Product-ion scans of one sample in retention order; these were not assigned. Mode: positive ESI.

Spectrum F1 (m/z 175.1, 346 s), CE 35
158.1[100]
157.1[73]
116.1[55]
60.0[52]
130.1[47]
70.0[9]
159.2[7]
112.1[5]
115.5[4]
114.2[4]
117.1[3]
140.2[3]
72.2[3]
131.1[2]

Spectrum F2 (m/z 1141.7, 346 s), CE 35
1081.6[100]
1082.7[65]
1121.7[42]
1083.7[29]
1122.7[25]
1123.7[10]
1084.7[9]
1010.5[6]
1053.7[4]
1111.7[4]
1124.7[4]
1054.7[3]
1011.7[3]
1112.8[2]
1085.7[2]
879.6[2]

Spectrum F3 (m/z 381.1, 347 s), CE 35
247.9[100]
311.9[55]
209.0[15]
290.1[13]
250.0[9]
313.0[8]
249.1[6]
313.9[6]
211.1[5]
362.1[3]
291.0[3]
210.2[2]

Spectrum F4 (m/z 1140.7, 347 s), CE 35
1081.6[100]
1082.7[55]
1121.7[39]
1122.6[22]
1083.7[21]
1123.7[10]
1084.7[5]
1010.7[4]
1054.7[3]
1053.7[3]
1011.7[2]
1111.8[2]
1124.8[2]

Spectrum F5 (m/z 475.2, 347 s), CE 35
134.0[100]
343.0[94]
342.1[65]
341.2[41]
455.4[41]
325.2[40]
296.3[30]
163.1[29]
378.0[28]
287.2[27]
369.2[25]
301.1[16]
132.8[16]
181.3[16]
260.3[15]
406.1[14]
199.2[13]
295.1[11]
444.2[9]
401.8[9]
431.1[9]
312.9[9]

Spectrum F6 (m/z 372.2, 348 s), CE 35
198.3[100]
282.2[71]
154.1[13]
199.2[11]
283.2[8]
281.2[6]
245.3[4]
175.2[2]
355.4[2]

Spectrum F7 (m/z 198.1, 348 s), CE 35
154.1[100]
155.2[10]
95.1[7]
60.1[3]

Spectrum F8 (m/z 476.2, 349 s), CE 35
134.1[100]
343.1[68]
342.5[42]
181.1[26]
296.0[23]
163.1[19]
306.9[12]
288.8[7]
216.3[7]
325.4[7]
175.3[7]
278.2[6]
145.2[6]
385.1[5]
287.2[4]
378.0[4]
344.2[4]
459.5[3]
380.2[3]
299.3[2]
217.1[2]
315.2[2]

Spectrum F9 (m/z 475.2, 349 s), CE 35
134.1[100]
342.2[68]
341.1[49]
343.2[46]
133.1[31]
378.0[19]
163.1[17]
288.3[12]
295.6[12]
287.2[10]
296.4[10]
180.9[9]
413.0[8]
346.3[8]
304.4[7]
272.3[7]
306.8[6]
198.4[5]
369.1[4]
363.8[4]
230.1[4]
364.4[4]

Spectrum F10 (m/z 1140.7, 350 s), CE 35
1081.6[100]
1082.7[55]
1121.7[41]
1122.7[23]
1083.7[20]
1123.7[7]
1010.5[5]
1053.5[4]
1084.8[4]
1111.6[4]
1011.6[3]
1124.7[3]
1054.7[2]

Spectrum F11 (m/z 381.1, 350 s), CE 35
312.0[100]
248.0[21]
313.1[14]
247.0[12]
311.3[10]
314.1[10]
290.3[7]
249.0[3]
209.1[2]

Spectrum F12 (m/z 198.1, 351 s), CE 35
154.2[100]
155.2[10]
95.1[7]
60.1[3]

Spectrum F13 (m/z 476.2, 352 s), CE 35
134.1[100]
343.2[95]
342.2[34]
163.0[32]
181.1[31]
184.1[24]
325.0[24]
222.0[16]
217.1[13]
296.6[13]
378.0[12]
295.9[10]
135.1[9]
377.2[9]
144.7[9]
459.2[8]
289.2[7]
307.0[7]
341.2[6]
261.5[5]
216.0[5]
406.0[5]

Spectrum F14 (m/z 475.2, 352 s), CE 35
184.2[100]
134.1[75]
342.1[48]
343.1[47]
341.2[45]
163.0[26]
456.2[13]
296.2[12]
458.1[10]
181.1[10]
378.0[9]
398.9[8]
305.2[8]
312.9[7]
185.1[7]
307.1[7]
459.4[7]
222.2[6]
133.2[6]
328.3[6]
457.2[6]
289.3[5]

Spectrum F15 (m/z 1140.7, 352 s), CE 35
1081.7[100]
1082.7[53]
1121.7[32]
1122.7[20]
1083.7[19]
1123.8[6]
1010.7[5]
1084.8[3]
1111.8[3]
1053.7[3]
1124.7[3]
1011.8[2]

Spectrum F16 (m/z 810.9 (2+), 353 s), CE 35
736.3[100]
737.1[99]
680.1[94]
1164.7[36]
666.2[31]
681.0[25]
1165.7[23]
788.2[21]
723.1[18]
722.4[15]
1065.5[15]
793.3[14]
789.1[13]
1221.6[12]
1066.5[11]
994.5[11]
728.1[11]
1222.7[9]
1166.6[7]
667.0[6]
679.3[6]
308.2[5]

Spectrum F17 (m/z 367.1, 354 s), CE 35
184.1[100]
104.2[69]
198.2[27]
105.1[7]
185.0[5]
308.2[3]
222.1[2]
322.0[2]
253.2[2]

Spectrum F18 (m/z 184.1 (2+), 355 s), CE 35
86.1[100]
125.1[29]
60.0[13]
167.1[8]
87.1[5]
166.1[4]
71.1[3]

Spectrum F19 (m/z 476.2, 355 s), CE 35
184.1[100]
185.1[14]
134.1[8]
378.1[5]
457.2[4]
325.0[4]
163.0[4]
429.3[3]
181.0[3]
222.0[3]
342.3[3]
343.1[3]
379.4[3]
206.1[3]
224.2[2]
428.1[2]
329.2[2]
466.2[2]
291.1[2]

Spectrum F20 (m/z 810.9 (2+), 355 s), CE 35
680.1[100]
736.4[81]
737.1[80]
666.1[27]
1164.5[26]
681.2[20]
788.1[19]
1165.5[18]
722.5[17]
1221.6[16]
793.3[16]
1065.5[14]
723.2[11]
789.0[9]
667.2[9]
727.8[9]
735.8[8]
1222.7[7]
1066.6[7]
794.0[7]
738.1[6]
994.4[5]

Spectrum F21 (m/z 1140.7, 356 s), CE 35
1081.6[100]
1082.6[56]
1121.7[31]
1122.7[22]
1083.6[17]
1084.7[8]
1123.7[8]
1010.7[4]
1011.6[3]
1111.9[3]

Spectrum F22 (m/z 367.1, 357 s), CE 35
184.1[100]
104.1[77]
198.2[25]
185.0[7]
105.2[4]
308.0[3]
247.1[2]

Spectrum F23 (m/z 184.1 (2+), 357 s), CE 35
86.1[100]
125.0[33]
60.1[12]
166.1[6]
87.1[5]
71.0[3]

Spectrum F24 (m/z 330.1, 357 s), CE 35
184.1[100]
311.2[7]
312.1[3]
253.0[2]

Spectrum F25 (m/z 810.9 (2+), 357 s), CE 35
736.7[100]
680.3[66]
737.5[23]
1164.6[20]
722.6[18]
1165.6[14]
665.8[12]
666.6[12]
1065.6[10]
788.3[10]
793.7[9]
1221.6[9]
1166.7[5]
1066.5[5]
723.5[4]
679.6[4]
727.7[4]
671.3[4]
1222.6[3]
789.1[3]
308.3[3]
681.5[3]

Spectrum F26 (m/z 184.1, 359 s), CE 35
86.1[100]
125.0[35]
60.1[16]
87.1[6]
166.1[3]
71.0[2]

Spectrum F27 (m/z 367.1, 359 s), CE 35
184.2[100]
104.2[72]
198.3[31]
306.1[22]
348.1[17]
246.2[12]
105.1[10]
349.3[9]
350.3[9]
221.1[9]
148.2[4]
308.2[4]
202.2[4]
353.3[3]
293.5[3]
263.1[3]
249.1[3]
337.3[3]
330.2[3]
324.1[2]
276.2[2]
247.2[2]

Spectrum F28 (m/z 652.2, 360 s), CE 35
324.9[100]
487.0[91]
289.0[55]
472.2[42]
505.2[25]
504.5[21]
356.3[19]
635.4[18]
306.9[17]
412.2[16]
607.5[15]
560.0[14]
487.8[14]
326.0[13]
554.1[13]
405.2[12]
506.0[12]
277.3[11]
203.4[10]
518.2[8]
258.4[8]
562.4[8]

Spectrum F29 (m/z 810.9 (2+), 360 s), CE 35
736.7[100]
680.1[67]
737.6[25]
666.1[21]
1164.6[18]
681.0[17]
722.7[14]
788.7[13]
1221.6[13]
1222.6[11]
793.1[11]
1165.5[10]
787.7[10]
794.0[8]
1066.6[6]
667.0[6]
1065.5[5]
723.6[5]
727.4[5]
1166.7[4]
994.5[4]
780.6[3]

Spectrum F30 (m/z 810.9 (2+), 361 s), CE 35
736.7[100]
680.0[59]
1164.6[21]
666.2[20]
681.0[18]
722.6[17]
1165.5[14]
737.5[11]
1065.6[11]
793.3[10]
788.0[9]
788.7[9]
1221.7[8]
1166.7[7]
994.5[6]
308.3[6]
1222.5[5]
714.1[4]
723.5[4]
727.6[4]
667.5[4]
789.4[3]

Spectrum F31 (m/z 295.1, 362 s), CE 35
148.1[100]
104.1[8]
277.2[4]
237.1[4]
130.1[3]

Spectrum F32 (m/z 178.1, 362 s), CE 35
160.1[100]
132.1[14]
114.2[12]
161.1[7]

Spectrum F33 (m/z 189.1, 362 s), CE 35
172.2[100]
171.1[68]
145.2[50]
144.2[49]
158.2[30]
132.1[29]
115.1[26]
74.0[25]
170.1[18]
115.9[17]
143.1[13]
141.9[10]
133.2[9]
160.4[7]
179.1[7]
180.2[6]
107.1[6]
173.1[6]
131.1[5]
147.2[5]
130.2[5]
156.2[4]

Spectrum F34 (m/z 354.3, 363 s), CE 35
207.1[100]
104.1[50]
148.2[4]

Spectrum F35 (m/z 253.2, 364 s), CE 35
207.1[100]
106.1[13]
234.1[11]
236.1[10]
104.2[5]
136.1[4]
235.4[4]
217.1[2]

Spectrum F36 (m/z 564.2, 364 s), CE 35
255.0[100]
416.8[27]
163.1[4]
255.9[4]
324.7[3]
237.2[2]

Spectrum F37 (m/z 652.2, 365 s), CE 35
325.0[100]
486.9[59]
487.9[33]
289.0[31]
450.5[20]
505.1[16]
607.2[13]
310.2[11]
472.0[11]
306.9[10]
290.1[10]
441.3[9]
259.0[7]
241.1[6]
635.3[6]
247.2[5]
271.0[3]
358.8[3]
473.1[3]
443.4[3]
326.0[2]
292.4[2]

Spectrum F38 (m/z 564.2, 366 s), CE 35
255.0[100]
417.0[30]
416.3[7]
324.9[4]
163.1[2]

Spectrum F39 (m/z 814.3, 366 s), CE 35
486.8[100]
325.1[67]
504.9[34]
652.1[29]
342.8[13]
324.3[9]
307.0[6]
504.2[5]
289.0[5]
271.0[4]
634.2[3]
487.9[2]

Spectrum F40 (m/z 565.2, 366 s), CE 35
255.0[100]
416.9[34]
256.1[9]
416.2[5]
325.0[4]
417.9[4]
163.0[3]

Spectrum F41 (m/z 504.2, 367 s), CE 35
148.1[100]
398.7[2]

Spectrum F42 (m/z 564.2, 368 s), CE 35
255.1[100]
417.0[29]
324.9[5]
163.0[5]
416.3[3]
256.0[2]

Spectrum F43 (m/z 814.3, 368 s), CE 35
486.9[100]
325.0[73]
652.1[47]
504.9[30]
324.3[16]
342.9[14]
486.3[9]
326.2[7]
289.0[7]
504.3[6]
634.1[5]
450.5[4]
310.0[4]
306.9[3]
737.5[3]
487.9[3]
384.6[3]
270.8[3]
728.9[2]
469.1[2]

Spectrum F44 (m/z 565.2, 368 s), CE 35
255.0[100]
416.9[33]
256.1[8]
324.9[3]
417.9[3]
163.1[3]
237.1[2]

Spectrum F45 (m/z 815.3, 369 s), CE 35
486.8[100]
325.0[86]
652.1[30]
505.0[20]
342.8[16]
487.8[13]
324.3[10]
504.3[10]
325.9[7]
505.9[7]
307.0[5]
289.0[5]
653.2[5]
271.1[4]
343.9[3]

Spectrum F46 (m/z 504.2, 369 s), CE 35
148.1[100]

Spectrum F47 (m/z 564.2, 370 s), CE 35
254.9[100]
416.8[31]
163.0[5]
324.8[4]
256.0[4]

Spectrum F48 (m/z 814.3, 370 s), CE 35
486.9[100]
324.9[83]
504.8[36]
652.0[25]
342.8[18]
288.9[5]
310.1[3]
488.0[3]
271.1[3]
306.9[3]
326.1[3]
472.1[3]
738.6[2]
738.0[2]

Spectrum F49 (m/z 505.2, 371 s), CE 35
148.2[100]
486.8[49]
325.1[40]
342.8[13]
163.1[9]
324.4[9]
149.1[3]

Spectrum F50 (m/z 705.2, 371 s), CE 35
543.2[100]
544.3[17]

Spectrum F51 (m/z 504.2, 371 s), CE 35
148.2[100]
487.1[4]
325.1[3]

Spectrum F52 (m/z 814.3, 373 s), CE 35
486.9[100]
324.9[90]
652.0[40]
504.9[33]
486.3[23]
342.5[9]
343.2[9]
737.6[9]
487.8[4]
795.6[4]
271.1[4]
307.0[3]
471.9[3]
289.0[3]
310.1[3]
259.5[2]

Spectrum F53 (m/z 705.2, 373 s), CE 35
543.2[100]
544.2[18]

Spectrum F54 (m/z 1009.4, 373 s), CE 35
648.7[100]
972.7[90]
487.0[42]
828.8[25]
613.1[23]
810.8[15]
974.3[10]
683.3[10]

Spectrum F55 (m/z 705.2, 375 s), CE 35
543.2[100]
544.2[19]

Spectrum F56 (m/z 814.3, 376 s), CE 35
486.8[100]
324.9[96]
504.9[46]
652.1[21]
737.6[18]
738.6[17]
486.0[16]
343.0[13]
487.8[7]
325.9[6]
288.5[4]
653.2[4]
634.0[4]
468.6[4]
723.8[4]
505.9[4]
740.1[3]
561.4[3]
673.0[3]
667.1[3]
451.2[3]
669.3[2]

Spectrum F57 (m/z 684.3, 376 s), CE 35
504.9[100]
487.0[68]
324.9[36]
504.1[15]
343.0[10]
486.4[8]
512.4[3]

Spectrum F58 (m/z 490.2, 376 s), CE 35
148.1[100]

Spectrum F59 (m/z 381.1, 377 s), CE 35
311.9[100]
313.1[13]
314.0[11]
201.0[5]
219.1[5]

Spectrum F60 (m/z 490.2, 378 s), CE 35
148.1[100]
378.1[3]

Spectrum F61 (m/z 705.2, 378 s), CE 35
543.2[100]
544.2[14]
533.0[12]
362.2[5]
533.7[2]

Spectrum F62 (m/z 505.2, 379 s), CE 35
486.9[100]
325.2[62]
324.5[44]
163.0[41]
342.8[37]
148.2[33]
486.2[12]
271.0[9]
333.6[5]
243.4[4]
450.9[4]
288.8[3]
149.1[3]
145.2[2]
306.8[2]

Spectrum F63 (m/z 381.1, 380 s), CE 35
312.1[100]
311.5[15]
313.1[14]
314.0[12]
219.0[8]
201.1[8]
310.3[2]

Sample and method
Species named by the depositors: Glycine max
Acquired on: LTQ-FT (Thermo Fisher Scientific)
This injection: tissue: green seed; organism: Glycine max; cultivar: Koitozairai
Project: Comparison of seed metabolites among soybean varieties
